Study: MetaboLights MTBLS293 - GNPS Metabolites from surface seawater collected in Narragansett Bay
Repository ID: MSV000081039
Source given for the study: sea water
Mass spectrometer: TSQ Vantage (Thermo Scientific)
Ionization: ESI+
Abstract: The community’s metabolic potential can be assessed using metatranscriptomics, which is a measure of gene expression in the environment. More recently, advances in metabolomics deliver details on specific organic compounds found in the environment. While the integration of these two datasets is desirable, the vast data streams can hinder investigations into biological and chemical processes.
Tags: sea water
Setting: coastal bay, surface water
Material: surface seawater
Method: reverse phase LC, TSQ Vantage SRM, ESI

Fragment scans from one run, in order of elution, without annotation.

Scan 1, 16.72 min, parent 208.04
strong (>30%): 190.0538 147.1232 166.0277 149.1674 189.0957 165.1672
medium (5-30%): 187.0588 191.0417 111.0126 133.1534

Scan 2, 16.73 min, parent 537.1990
strong (>30%): 312.1961 519.9283 529.2943 492.2576
medium (5-30%): 220.1152 219.2435 377.0435 493.3168 353.2046 446.0582

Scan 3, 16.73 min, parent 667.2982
strong (>30%): 637.2909 650.2489 651.1968 549.3019 319.0606 271.2147
medium (5-30%): 303.3667 625.3203 553.5607 626.0009

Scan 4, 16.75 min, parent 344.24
strong (>30%): 309.2540 326.1976 299.0374 281.1741 261.9453 288.0794
medium (5-30%): 327.0511 200.1087 303.0575 118.1496

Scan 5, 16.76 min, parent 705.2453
strong (>30%): 359.0071 356.9746
medium (5-30%): 357.9605 689.1428 675.2183 657.2427 609.1769 266.9832 637.1555
weak (<5%): 266.0739

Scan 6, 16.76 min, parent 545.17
strong (>30%): 527.1362 373.1504 447.1638 355.1363
medium (5-30%): 527.9738 509.1030 419.1673
weak (<5%): 244.9958 374.1433 378.2860

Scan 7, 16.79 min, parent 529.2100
strong (>30%): 511.2317 511.9222 393.3651 357.3647 371.2286 483.0323
medium (5-30%): 443.3201 492.5413 341.1449 431.1164

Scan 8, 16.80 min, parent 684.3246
strong (>30%): 317.0588 665.8795 665.3127 536.8806 666.4534 638.0483 552.3706 299.0773 643.2530 617.3397

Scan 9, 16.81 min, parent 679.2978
strong (>30%): 660.9495 589.3489 391.2556 643.3513 385.4378 669.7500 560.7564
medium (5-30%): 393.3640 343.0261 214.9277

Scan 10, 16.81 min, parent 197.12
strong (>30%): 179.0037 165.0532 137.0130
medium (5-30%): 135.0358 104.9052 161.1164 155.8822
weak (<5%): 169.1095 154.8747 133.0022

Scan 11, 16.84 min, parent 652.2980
strong (>30%): 495.1859 617.2383 299.2061 598.7534 581.6163
medium (5-30%): 593.2314 615.7528 453.1310 184.2143 387.4488

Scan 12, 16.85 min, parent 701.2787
strong (>30%): 683.1781 383.2749 609.2427 511.0276 590.9560 341.1884 365.4006
medium (5-30%): 348.9278 664.6608 491.0092

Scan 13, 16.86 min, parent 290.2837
strong (>30%): 97.9179
medium (5-30%): 205.1821 272.1536 229.1912 231.2309 248.0254 213.2366 248.9798 149.1557
weak (<5%): 232.2424

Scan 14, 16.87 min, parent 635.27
strong (>30%): 616.5386 617.2527 618.3642 482.1481 409.3830 334.7468
medium (5-30%): 576.8406 262.2026 352.1279 407.1755

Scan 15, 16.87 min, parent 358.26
strong (>30%): 323.0285 224.9786 273.0201 305.2217 340.4154 317.1940 291.2017
medium (5-30%): 243.1766 153.0685 341.3658

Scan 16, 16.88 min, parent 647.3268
strong (>30%): 629.1091 600.8993 277.1494 629.7396 437.2975
medium (5-30%): 590.3896 603.3006 347.9090 359.1599 405.0173

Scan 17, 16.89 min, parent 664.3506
strong (>30%): 646.3462 608.4325 654.7443 566.3698 466.7627 622.6884 567.3475 392.1186 277.2111
medium (5-30%): 464.2992

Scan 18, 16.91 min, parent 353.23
strong (>30%): 335.0784 317.1011
medium (5-30%): 299.1319 289.2756 281.3326 272.1732
weak (<5%): 241.2312 270.3210 307.1826 344.2002

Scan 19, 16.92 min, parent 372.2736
strong (>30%): 319.1309 301.2556 309.1508 237.0586
medium (5-30%): 337.0427 219.1288 354.1172 326.2693 355.1860 283.1347

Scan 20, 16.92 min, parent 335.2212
strong (>30%): 317.1714 299.1002
medium (5-30%): 281.2543 263.1992 207.0911 222.9717 243.2235 316.3124 173.0832 152.9714

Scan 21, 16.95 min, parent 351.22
strong (>30%): 333.1005 315.1528
medium (5-30%): 297.1016 243.1041
weak (<5%): 261.1283 237.0516 207.0155 277.1343 241.1839 219.2085

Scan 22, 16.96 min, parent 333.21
strong (>30%): 315.1836 297.1881
medium (5-30%): 243.0706 236.9853 279.3501 225.2250 261.1916 197.0919 251.1088 241.1761

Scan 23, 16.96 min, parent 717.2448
strong (>30%): 356.9961
medium (5-30%): 699.0107 681.2351 619.3689
weak (<5%): 647.5178 296.9289 264.8276 646.9707 246.8401 673.3500

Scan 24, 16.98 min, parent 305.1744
strong (>30%): 195.0484 213.1893 185.0532 287.1249 128.9669 171.0982 169.1336 143.0110 231.0525 203.0846

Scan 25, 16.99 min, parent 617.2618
strong (>30%): 599.0834 525.1780 371.4298 507.3073 391.2884 598.4553 519.4463 265.1372 316.7922
medium (5-30%): 489.0462

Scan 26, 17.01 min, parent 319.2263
strong (>30%): 301.1638
medium (5-30%): 283.2591 265.1795 203.0734 205.0675 273.1782
weak (<5%): 206.9533 175.0855 185.1857 173.1515

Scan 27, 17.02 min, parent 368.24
strong (>30%): 305.1657
medium (5-30%): 351.0916 296.8024 333.1165 350.0441 199.9721 261.2415 349.2306
weak (<5%): 330.0437 323.1451

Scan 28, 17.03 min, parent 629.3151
strong (>30%): 449.2376 413.0950
medium (5-30%): 611.3517 305.2377 612.3931 389.3059 347.3248 364.7944 280.1588 231.2045

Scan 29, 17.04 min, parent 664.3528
strong (>30%): 647.6990 449.1191 629.2709 655.7613 630.1705 552.5961 607.4804 648.2244 206.8519 538.4242

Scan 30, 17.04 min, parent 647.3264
strong (>30%): 630.1600 558.9410
medium (5-30%): 277.3366 582.9480 629.3153 565.2422 630.6870 449.0738 434.2042 583.5304

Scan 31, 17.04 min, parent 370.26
strong (>30%): 299.1721 317.2152 281.2353
medium (5-30%): 335.0141 263.1905 187.1824 201.0677 253.2084 257.1355 175.2256

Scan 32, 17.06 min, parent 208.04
strong (>30%): 166.8963 149.1695 190.1778 166.0424 147.0780
medium (5-30%): 189.1518 165.0724 180.1114 83.0087 184.8225

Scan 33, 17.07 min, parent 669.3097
strong (>30%): 507.2758 508.2163
medium (5-30%): 651.1477
weak (<5%): 365.3033 333.2821 642.6381 615.9783 500.5588 499.5145 619.3840

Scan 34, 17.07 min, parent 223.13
strong (>30%): 204.9884 177.0335
medium (5-30%): 148.9468 187.0511 159.0060 191.0552
weak (<5%): 169.0049 201.9051 180.9692 163.0591

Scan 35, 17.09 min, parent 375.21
strong (>30%): 357.2248
medium (5-30%): 339.2321 259.1092 301.0789 321.2038 229.0272 244.9991 305.1611 285.3384 155.1133

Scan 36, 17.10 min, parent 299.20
strong (>30%): 281.1375 263.2394
medium (5-30%): 198.9634 239.0731 253.1387 229.0578 243.1406 171.1437 220.9174 257.1971

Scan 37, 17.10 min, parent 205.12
strong (>30%): 187.0487 169.0563 144.9893
medium (5-30%): 159.0169 163.0228 177.0930 146.9467 134.9277 161.1378 121.0753

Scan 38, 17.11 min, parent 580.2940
strong (>30%): 449.0729 430.9594 345.1307
medium (5-30%): 516.9548 362.9389 534.9047 259.0427 562.1626 277.0466 571.0743

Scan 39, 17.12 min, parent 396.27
strong (>30%): 378.1911 387.0856 378.9630 352.9684 343.2179 351.2361 360.2471 333.0942 277.2929 325.1273

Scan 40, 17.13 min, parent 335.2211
strong (>30%): 318.1074 300.3097
medium (5-30%): 264.1826 327.1428 282.2231 295.0342 291.0484 140.1010
weak (<5%): 293.2971 188.1001

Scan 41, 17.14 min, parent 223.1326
strong (>30%): 206.0237 177.9838
medium (5-30%): 188.1237 165.0477 203.0390 160.0440 170.0873 121.0003
weak (<5%): 92.9773 146.1848

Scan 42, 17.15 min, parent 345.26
strong (>30%): 327.1572 217.1461 235.1763 259.0638 253.2332
medium (5-30%): 264.0825 309.1758 151.0800 313.0641 147.0908

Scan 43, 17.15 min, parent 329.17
strong (>30%): 311.0991
medium (5-30%): 255.0491 293.1110 257.0478 237.1066 239.1127 227.1873 171.0069 283.1982 215.1099

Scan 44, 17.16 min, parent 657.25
strong (>30%): 639.0666 339.2264 547.1972
medium (5-30%): 565.1797 559.2928 341.0674 624.8786 451.3260 515.2283 544.0503

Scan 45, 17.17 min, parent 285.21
strong (>30%): 267.0955 249.1682
medium (5-30%): 255.1028
weak (<5%): 231.1001 172.9389 95.0442 179.1736

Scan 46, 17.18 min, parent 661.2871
strong (>30%): 643.2383 325.2225 569.2512 439.0497 329.0998
medium (5-30%): 542.7806 451.1168 629.1734 614.9312 399.3752

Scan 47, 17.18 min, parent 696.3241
strong (>30%): 678.2857 643.0270 661.0337 660.5092 325.4010 564.2196 317.9725 520.8195
medium (5-30%): 307.2248 413.3152

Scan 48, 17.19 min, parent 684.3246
strong (>30%): 299.2361 649.0092 331.1523 270.9879 617.2015 556.8565 428.7648 507.0474 541.2557
medium (5-30%): 646.7299

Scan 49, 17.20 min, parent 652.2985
strong (>30%): 617.3844 634.6797 317.0674 299.1575 519.4655 633.6663
medium (5-30%): 570.1823 320.9916 606.1751 525.5315

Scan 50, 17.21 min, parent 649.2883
strong (>30%): 631.2544 557.1047 329.3867 538.8170 640.5599 320.1726 521.2183
medium (5-30%): 617.2438 507.0152 613.1594

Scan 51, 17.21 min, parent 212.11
strong (>30%): 194.2124 170.0976 195.1494
medium (5-30%): 94.0275 170.9462 184.1556 94.8596 168.0550 183.0537 177.9652

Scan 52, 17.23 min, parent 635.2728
strong (>30%): 617.2413 409.2165 317.3891 299.1543
medium (5-30%): 597.8568 599.1506 325.1612 350.2505 371.3430 437.3137

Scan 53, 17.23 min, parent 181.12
strong (>30%): 135.0533 162.9889
medium (5-30%): 107.0295 144.9835 94.9115 139.0207 121.0029 122.9558 137.0873 153.0374

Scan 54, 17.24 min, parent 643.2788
strong (>30%): 323.2839 625.2814 305.0847 341.2953 325.1607 343.2334
medium (5-30%): 612.1036 565.2244 471.3507 551.0706

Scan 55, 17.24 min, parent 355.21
strong (>30%): 307.2046 265.1167 309.2187
medium (5-30%): 291.1405 337.1370 235.9809 308.1277
weak (<5%): 325.3120 283.0804 255.3013

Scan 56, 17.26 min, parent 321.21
strong (>30%): 229.1335 303.1099 211.1346 187.0630
medium (5-30%): 201.1075 145.0011 247.1169 184.9662
weak (<5%): 183.2066 133.1577

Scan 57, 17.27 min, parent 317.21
strong (>30%): 299.1493
medium (5-30%): 281.1933 263.0837 229.1802 211.0654
weak (<5%): 215.2691 187.1014 239.2696 308.0760 171.0417

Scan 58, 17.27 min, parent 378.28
strong (>30%): 360.9237 360.2177 267.0368
medium (5-30%): 348.1354 343.1159 288.9177 145.0962 337.1425 250.2028 315.2562

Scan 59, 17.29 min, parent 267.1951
strong (>30%): 249.1175
medium (5-30%): 221.0822 231.0989 203.1705 139.0823
weak (<5%): 120.9971 147.0732 165.0243 213.0665 110.9294

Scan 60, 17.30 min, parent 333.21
strong (>30%): 315.1463 297.0284
medium (5-30%): 279.2245 246.9608 187.1581 212.9494 235.1245
weak (<5%): 231.0604 237.1539 249.1139

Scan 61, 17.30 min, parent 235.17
strong (>30%): 217.0769 179.0127
medium (5-30%): 193.9514 173.1131 189.1393 175.2099 193.0560 199.0749 160.9516 177.1162

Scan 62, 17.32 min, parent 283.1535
strong (>30%): 223.0046 204.9933
medium (5-30%): 265.1002
weak (<5%): 125.0382 133.9913 149.0051

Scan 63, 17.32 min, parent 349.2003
strong (>30%): 333.0721 315.2380
medium (5-30%): 297.1528 333.7050
weak (<5%): 257.1475 279.2280 305.1343 287.2499 173.0815 291.1317

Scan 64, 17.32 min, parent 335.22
strong (>30%): 317.1030 299.1400
medium (5-30%): 263.1496 326.2020 277.0525 289.0566 307.1900 223.1615
weak (<5%): 207.0680 319.0815

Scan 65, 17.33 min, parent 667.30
strong (>30%): 603.0485 649.2076 568.4140 576.4890 630.7662 621.2873 595.3294 638.6506 491.7497 513.0709

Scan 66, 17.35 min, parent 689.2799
strong (>30%): 671.1376 579.1515 597.1262 341.0981 547.0370
medium (5-30%): 639.0966 339.2331 499.4901 565.2111 479.4416

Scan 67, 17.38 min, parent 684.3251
strong (>30%): 667.5673 638.3524 666.2727 666.8625 341.1664 603.1641 649.9233 632.8868 301.3235 392.1752

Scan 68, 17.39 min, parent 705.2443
strong (>30%): 357.0098 687.1793 655.2409
medium (5-30%): 535.2081 635.0900 355.1921 563.0239 545.0059 264.9606
weak (<5%): 673.3334

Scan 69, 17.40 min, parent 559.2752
strong (>30%): 540.2211 541.2554
medium (5-30%): 522.3235 523.2287 542.2451
weak (<5%): 504.2522 539.2951

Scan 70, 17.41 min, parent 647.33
strong (>30%): 298.0930 629.0839 594.6483 630.2062 587.8171 515.6882 629.7041 482.1402 287.7802 493.1841

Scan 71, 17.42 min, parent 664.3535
strong (>30%): 323.2857 656.3646 305.1256 539.5664 484.7362 617.7872 627.4087 529.3062 646.8528 280.3327

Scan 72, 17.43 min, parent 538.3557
strong (>30%): 522.0676
medium (5-30%): 504.0962 521.0569
weak (<5%): 503.1267

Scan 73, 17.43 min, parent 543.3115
strong (>30%): 525.2625 418.2585 400.2598 507.2328
medium (5-30%): 524.3438 506.1827 489.4066
weak (<5%): 488.3233 399.2541

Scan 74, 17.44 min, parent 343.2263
strong (>30%): 325.1736
medium (5-30%): 307.1996 255.1244 211.0875 231.1353 289.2860 213.1201 229.1793 237.1300 265.2095

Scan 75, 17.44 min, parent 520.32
strong (>30%): 502.1353 484.1293
medium (5-30%): 466.1805 511.6831 465.2618 501.0229
weak (<5%): 503.1113 390.2454 410.3676 397.2596

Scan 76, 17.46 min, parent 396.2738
strong (>30%): 343.1067 361.0090 325.1884
medium (5-30%): 307.2712 289.0944 245.0969 263.0662 211.1213
weak (<5%): 223.0331 209.1310

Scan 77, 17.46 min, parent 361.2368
strong (>30%): 343.0923 325.1726
medium (5-30%): 307.1652 319.1503 289.3155
weak (<5%): 279.0950 211.1395 297.1935 269.1533 225.1632

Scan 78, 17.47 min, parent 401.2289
strong (>30%): 383.1906 331.1283 285.1735
medium (5-30%): 303.2187 245.0783 365.0842
weak (<5%): 355.0771 207.0414 325.1778 217.2063

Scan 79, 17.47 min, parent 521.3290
strong (>30%): 505.1503 487.1788
medium (5-30%): 469.2838 486.0531 468.3066 504.2069
weak (<5%): 503.4294 417.1887

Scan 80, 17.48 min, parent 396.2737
strong (>30%): 344.1857 326.2598
medium (5-30%): 379.1843 362.0007 308.1941 290.1746 361.1679 246.0804 264.1391
weak (<5%): 262.9727

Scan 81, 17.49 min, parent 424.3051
strong (>30%): 343.2767 325.1541 289.1595 406.1514 307.1339 245.0259
medium (5-30%): 227.1062 212.9705 219.1431 379.0719

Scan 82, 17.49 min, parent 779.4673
strong (>30%): 401.0789 761.0984 417.4121
medium (5-30%): 532.9290 313.3029 231.1460 365.3187 733.1393 743.3552 459.1745

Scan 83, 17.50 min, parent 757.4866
strong (>30%): 739.3769 711.1891 419.2516 721.4473
medium (5-30%): 391.2110 417.2211 713.3807 248.2389 563.1754 535.1429

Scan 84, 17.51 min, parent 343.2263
strong (>30%): 326.2167 325.2139 308.1699
medium (5-30%): 307.1620 290.3234 256.1136 229.1396 289.1295 211.0877 255.1710

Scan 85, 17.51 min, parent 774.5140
strong (>30%): 756.5132 755.8930 344.2354 742.1260 549.3091 423.0213 618.2158
medium (5-30%): 413.3854 675.3451 417.3678

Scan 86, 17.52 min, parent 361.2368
strong (>30%): 344.1455 326.1935
medium (5-30%): 343.2826 308.1341 325.2272 319.0934 290.1300 316.1088 286.3456
weak (<5%): 320.2350

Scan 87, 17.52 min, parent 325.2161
strong (>30%): 307.1159 269.1290 289.1652 265.1163
medium (5-30%): 268.1744 237.1029 211.1243 279.1926 255.0882 223.0710

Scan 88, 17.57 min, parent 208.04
strong (>30%): 166.9564 149.0417 164.8495 189.9587 165.9104 179.9790 189.1644 147.0562
medium (5-30%): 148.0743 199.0565

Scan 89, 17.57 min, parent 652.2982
strong (>30%): 616.9259 633.4222 634.0942 299.0826 620.2925 589.5578 495.1707
medium (5-30%): 617.4556 599.2502 414.3798

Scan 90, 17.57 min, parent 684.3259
strong (>30%): 666.3494 313.2562 648.0372
medium (5-30%): 487.1388 419.2405 417.9723 299.2368 625.4150 418.4955 331.2437

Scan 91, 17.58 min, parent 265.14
strong (>30%): 247.0560
medium (5-30%): 229.0242 183.1601 209.0954 223.0661 220.1590 201.1248
weak (<5%): 180.9775 99.8711 214.9913

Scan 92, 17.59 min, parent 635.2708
strong (>30%): 616.9641 588.9807 552.1614 430.6546 287.9927
medium (5-30%): 237.2181 369.3162 340.8473 199.0016 576.8210

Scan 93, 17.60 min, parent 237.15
strong (>30%): 219.0552 201.1437
medium (5-30%): 183.0385 159.0638 176.9406 148.9864 191.1311 195.0136 208.9990
weak (<5%): 205.0593

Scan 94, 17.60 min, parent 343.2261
strong (>30%): 327.1533
medium (5-30%): 217.1110 226.1139 235.2322 309.2845 253.1744 289.2173 271.1441 282.1508
weak (<5%): 161.1691

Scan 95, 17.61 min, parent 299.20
strong (>30%): 281.0726 263.1423
medium (5-30%): 253.1341 239.2019 229.1152 257.0476 215.1205 225.0744 199.1248 221.0525

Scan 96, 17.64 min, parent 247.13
strong (>30%): 228.9703
medium (5-30%): 211.0554 201.0724 187.1007 219.1111 117.0397 183.1026 144.8570
weak (<5%): 205.1331 146.9909

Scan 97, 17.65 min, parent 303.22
strong (>30%): 284.8975
medium (5-30%): 267.1319 259.0322 187.1135 261.1583 294.1135 257.0974
weak (<5%): 276.6918 211.0828 228.8661

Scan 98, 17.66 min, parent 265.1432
strong (>30%): 248.0759
medium (5-30%): 225.0319 219.8590 239.0949 238.2089 164.9908 182.1683 251.0338 146.9742 250.3074

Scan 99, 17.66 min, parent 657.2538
strong (>30%): 339.1634 639.3950 469.0633 546.9731 565.2671 638.8566 341.1263
medium (5-30%): 375.3292 529.2562 592.9588

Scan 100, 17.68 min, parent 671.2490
strong (>30%): 653.3621 509.4741 625.3811 643.0784 390.9760 299.0201 277.2062 616.1736 516.3382 662.0532
